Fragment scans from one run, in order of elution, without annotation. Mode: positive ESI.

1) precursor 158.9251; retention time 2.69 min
150.1221 50
153.0838 61
154.0848 100
157.0850 63

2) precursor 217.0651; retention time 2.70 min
156.0190 10
158.9741 10
159.0296 19
161.0608 29
174.9461 28
174.9577 100
175.9525 11
175.9601 32
175.9676 13
176.1628 13
176.9603 21
177.0058 38
177.0152 10
177.1580 25
177.9324 23
178.1696 16
179.9855 22
200.0004 28

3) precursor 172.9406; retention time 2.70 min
154.9635 6
154.9720 8
155.9620 3
155.9717 4
156.1321 4
156.9646 3
158.0019 100
158.1054 3
158.9630 22

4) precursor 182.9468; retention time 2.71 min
159.0796 54
165.0452 79
166.0018 100
166.9906 81
167.0054 64
178.1276 53
180.0282 63

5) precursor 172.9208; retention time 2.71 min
154.0415 3
155.0301 4
155.9620 2
156.9598 4
158.0022 100
158.0599 3
158.9505 4
158.9617 23
159.0062 2
159.0120 3

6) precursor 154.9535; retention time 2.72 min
153.9576 4
153.9908 6
153.9984 22
154.0724 3
154.9622 8
154.9848 47
154.9930 100
155.0366 6
155.0735 4
155.0833 7
155.0976 6
155.1151 4
155.1597 5

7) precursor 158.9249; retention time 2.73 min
158.0027 100
158.0430 2
158.0699 2
158.0956 86
158.1168 2
158.1598 2
158.9601 18
159.0054 3
159.0363 2
159.0595 2
159.0750 2
159.0949 12
159.1042 5
159.1160 9
159.1713 2

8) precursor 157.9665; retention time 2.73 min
149.9899 100

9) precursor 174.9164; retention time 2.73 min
152.0878 4
155.9685 3
156.9637 6
158.0003 100
158.0077 60
158.9604 34
159.0128 11
159.9578 6
160.0533 8
160.1185 5
160.9709 3
170.8732 7

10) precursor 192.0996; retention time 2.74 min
150.9674 13
151.0342 48
151.9508 18
151.9798 72
152.0354 9
152.9614 32
152.9890 10
153.0011 11
153.0153 14
153.0341 11
153.9457 19
153.9546 9
153.9614 10
153.9728 15
154.9660 100
154.9900 77
155.0273 16
172.9540 9

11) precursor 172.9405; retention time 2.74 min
152.0547 2
154.9575 2
154.9710 7
154.9799 3
154.9911 3
155.9730 10
155.9788 3
157.9730 3
158.0020 100
158.9450 2
158.9654 18

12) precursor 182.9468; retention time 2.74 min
154.1011 51
155.1060 24
155.1447 25
166.0042 24
166.0990 32
167.0101 100
171.1074 62
173.9123 32
178.9865 40
179.9949 35
180.0768 59

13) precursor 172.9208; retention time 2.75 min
154.9618 7
155.9692 4
158.0024 100
158.9568 7
158.9658 5
159.0008 3

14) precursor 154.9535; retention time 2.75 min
153.9976 43
154.0605 4
154.0683 9
154.0963 16
154.9886 100
155.0016 20
155.0492 6
155.0916 16
155.0998 6

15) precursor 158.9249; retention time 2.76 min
158.0033 62
158.0499 1
158.0962 100
158.1176 1
158.1514 3
158.9609 15
159.0053 1
159.0717 3
159.0984 19
159.1128 10
159.1205 4
159.1670 1

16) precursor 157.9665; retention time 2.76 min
156.9655 3
157.0141 2
157.0374 2
157.0477 4
157.0589 3
157.0774 12
157.0872 18
157.1053 4
157.1139 2
157.1259 1
158.0010 81
158.0219 1
158.0454 1
158.0959 100
158.1499 4

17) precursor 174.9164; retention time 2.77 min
155.9775 3
155.9935 3
157.0962 2
158.0022 100
158.9589 20
159.0024 4
159.0998 3
159.9727 4

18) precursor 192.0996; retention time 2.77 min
151.0295 19
151.0391 30
151.9463 21
151.9723 8
151.9811 38
152.9633 22
152.9733 22
152.9847 8
152.9981 10
153.0114 10
153.9460 17
153.9584 22
154.9660 100
154.9913 52
155.0304 10
162.0954 6
172.9734 6
173.0816 7

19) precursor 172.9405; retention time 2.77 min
154.1010 4
154.9646 6
155.9702 4
156.9489 2
158.0035 100
158.0937 3
158.9567 5
158.9637 12
158.9997 2
159.0074 5

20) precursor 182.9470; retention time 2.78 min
149.9925 53
153.0823 50
159.9688 40
159.9769 39
167.0159 100
168.9815 48
178.9948 70
180.1508 56

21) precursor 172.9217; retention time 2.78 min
150.9928 2
154.9618 3
154.9692 4
154.9783 6
154.9952 4
155.9613 4
156.9696 4
157.1770 3
158.0015 100
158.9633 32
159.0758 2

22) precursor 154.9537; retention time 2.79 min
153.9624 4
153.9984 21
154.0781 4
154.0974 5
154.9584 3
154.9690 3
154.9913 100
155.0862 4
155.0921 3
155.1140 3

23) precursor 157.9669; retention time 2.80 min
156.9331 2
157.0042 1
157.0161 1
157.0400 5
157.0501 11
157.0791 4
157.0875 8
157.1078 5
158.0022 91
158.0563 5
158.0945 100
158.1408 2
158.1532 7

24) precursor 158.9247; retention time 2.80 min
157.1956 100

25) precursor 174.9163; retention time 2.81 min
155.9778 7
156.0396 3
158.0022 100
158.9621 23
159.0195 3
159.0306 5
159.9611 4
159.9739 3

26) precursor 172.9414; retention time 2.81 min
153.9773 2
154.0165 2
154.0391 4
154.9771 5
156.0642 3
158.0034 100
158.0363 3
158.0968 5
158.9554 7
158.9632 13
159.0065 5
159.0958 2

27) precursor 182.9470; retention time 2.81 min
151.9685 100
152.9841 37
164.0770 51
165.9686 32
166.0003 38
166.0310 32
180.2272 41
181.0989 43

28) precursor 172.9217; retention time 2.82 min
154.0559 5
154.9596 5
154.9700 8
155.0218 4
158.0008 100
158.0087 35
158.9599 24
159.0007 4
159.1059 3

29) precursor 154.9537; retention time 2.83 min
153.9607 3
153.9942 10
154.0209 9
154.0724 2
154.9639 2
154.9911 100
155.0648 5
155.0845 2
155.1032 2
155.1257 3

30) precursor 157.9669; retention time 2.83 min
151.1154 82
155.0892 100

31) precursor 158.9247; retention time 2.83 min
158.0028 65
158.0482 2
158.0675 2
158.0967 100
158.1534 2
158.1611 3
158.9548 9
158.9610 24
158.9950 2
159.0087 4
159.0249 4
159.0561 1
159.1016 24
159.1558 1

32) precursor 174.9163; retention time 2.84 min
150.1325 2
154.0956 3
155.0491 4
156.0255 3
156.9752 2
156.9821 3
156.9893 3
158.0016 100
158.9610 16
158.9985 4
159.0263 4
164.0451 3

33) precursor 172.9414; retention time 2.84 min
152.0380 3
154.0457 2
154.9589 2
154.9904 5
155.9708 11
158.0026 100
158.9631 10
159.0059 5
159.9606 3

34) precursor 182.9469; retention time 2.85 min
150.9722 42
153.0878 100
167.0091 91
178.9942 54

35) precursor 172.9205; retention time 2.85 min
152.0446 2
154.9624 4
154.9673 9
154.9883 4
155.9713 6
156.9570 4
158.0025 100
158.0986 3
158.9659 16
161.1028 4
170.8277 5

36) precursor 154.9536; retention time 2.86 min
153.9566 2
153.9984 20
154.1315 5
154.9654 7
154.9894 100
155.0893 11
155.1190 3
155.1333 4

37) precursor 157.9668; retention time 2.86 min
152.0659 100
154.0957 78

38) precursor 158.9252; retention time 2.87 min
158.0032 69
158.0525 1
158.0957 100
158.1555 3
158.1656 1
158.9556 6
158.9645 8
158.9741 3
158.9793 2
159.0115 3
159.0552 2
159.0904 7
159.1024 16

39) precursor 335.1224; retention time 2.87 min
166.1303 34
170.9969 20
186.9944 23
189.2063 22
213.8648 22
249.0331 19
251.8722 100
253.8421 50
253.8633 20
254.0860 22
260.9554 24
261.8659 19
290.1368 34
292.8766 21
293.0247 22
297.8991 19
317.0256 19
317.1292 19

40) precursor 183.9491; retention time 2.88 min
154.0827 50
154.0972 100
167.0136 30
168.9827 27
169.0404 27
178.9878 34

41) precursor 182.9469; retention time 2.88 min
152.9738 41
153.0864 65
154.0963 100
159.9587 73
163.9902 41
165.9952 42
167.0099 72
178.9879 55

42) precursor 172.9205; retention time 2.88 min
151.9657 3
154.0990 4
154.9657 9
154.9930 4
156.9749 4
157.9972 37
158.0042 100
158.9589 10
159.0092 5

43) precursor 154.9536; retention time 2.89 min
153.9891 3
154.0000 22
154.0698 4
154.0810 4
154.0945 5
154.9656 3
154.9906 100
155.0661 4
155.0718 11
155.0902 20
155.1252 4
155.1479 5
155.1676 7

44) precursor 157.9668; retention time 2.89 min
157.0390 2
157.0514 6
157.0840 21
157.1057 5
157.1195 3
158.0027 59
158.0319 1
158.0567 1
158.0955 100
158.1161 3
158.1539 2
158.1610 3

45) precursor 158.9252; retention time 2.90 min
157.9983 28
158.0062 24
158.0465 1
158.0756 1
158.0957 100
158.1223 1
158.1581 5
158.9591 9
158.9663 6
159.0000 1
159.0087 5
159.0612 1
159.0730 8
159.0959 14
159.1060 6
159.1140 4
159.1233 1
159.1570 2

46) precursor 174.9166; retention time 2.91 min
149.9925 3
155.9623 4
155.9740 6
156.0897 3
157.9959 30
158.0038 100
158.0315 3
158.9510 4
158.9578 16
159.0054 5
159.1090 4
161.0202 2

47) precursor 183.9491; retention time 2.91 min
159.9688 48
165.9859 47
166.0688 32
167.0128 100
169.0476 28
178.9907 64

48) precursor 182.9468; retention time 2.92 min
154.0839 79
165.0559 97
165.0960 84
165.9775 100

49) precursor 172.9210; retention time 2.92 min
154.0394 2
154.9731 3
154.9909 3
155.0864 2
155.9736 6
158.0026 100
158.9591 9
159.0054 6
159.1136 3

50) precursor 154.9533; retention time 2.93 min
153.9982 23
154.0124 3
154.0867 6
154.1231 3
154.1569 8
154.9088 3
154.9671 10
154.9890 100
155.0616 3
155.0868 11
155.1057 6
155.1130 5
155.1198 3

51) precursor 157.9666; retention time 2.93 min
156.9676 5
157.0493 3
157.0820 19
157.0907 8
157.1040 10
158.0030 77
158.0383 5
158.0589 4
158.0685 2
158.0945 100
158.1145 10
158.1217 4
158.1507 4
158.1565 2

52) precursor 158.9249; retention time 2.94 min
158.0022 59
158.0946 100
158.1476 1
158.1570 2
158.9594 8
159.0057 9
159.0702 7
159.1013 28
159.1202 6

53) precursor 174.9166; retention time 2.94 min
154.0829 2
155.9709 4
155.9828 5
156.0974 3
158.0019 100
158.0910 2
158.9505 3
158.9630 18
159.0048 5
159.0121 5
159.1168 4

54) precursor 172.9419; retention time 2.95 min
152.0318 3
154.0036 2
154.9687 6
155.9651 2
155.9749 5
158.0021 100
158.9534 4
158.9629 18

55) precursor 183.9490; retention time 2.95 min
154.1003 83
155.0831 100
159.0826 63
167.0058 73
167.0154 77
170.1006 73

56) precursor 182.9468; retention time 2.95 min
155.0893 30
163.9989 45
165.9685 73
167.0133 100
178.9884 31

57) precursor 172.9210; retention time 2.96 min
154.9635 4
155.9662 6
156.9150 4
158.0031 100
158.1027 2
158.9601 2
158.9660 7

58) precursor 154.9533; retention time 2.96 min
152.0975 100
154.9555 86

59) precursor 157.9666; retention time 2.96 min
154.9891 100

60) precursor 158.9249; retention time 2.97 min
156.0837 100
157.0871 100

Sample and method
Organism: Zostera marina
Study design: Eelgrass (Zostera marina) leaf surface and whole tissue metabolites were compared across extraction methods by LC-MS/MS to understand chemical defence against epiphytic yeasts. Surface extracts were obtained by C18 adsorption or isopropanol dipping, and whole leaf extracts by methanol extraction before and after surface removal.
Sample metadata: method: UPLC-QTOF DDA MS/MS, 1 uL injection; extract: whole leaf, methanol ASE; material: leaf
Study: Zostera 171106 CDWpeak 150-1200mz
Repository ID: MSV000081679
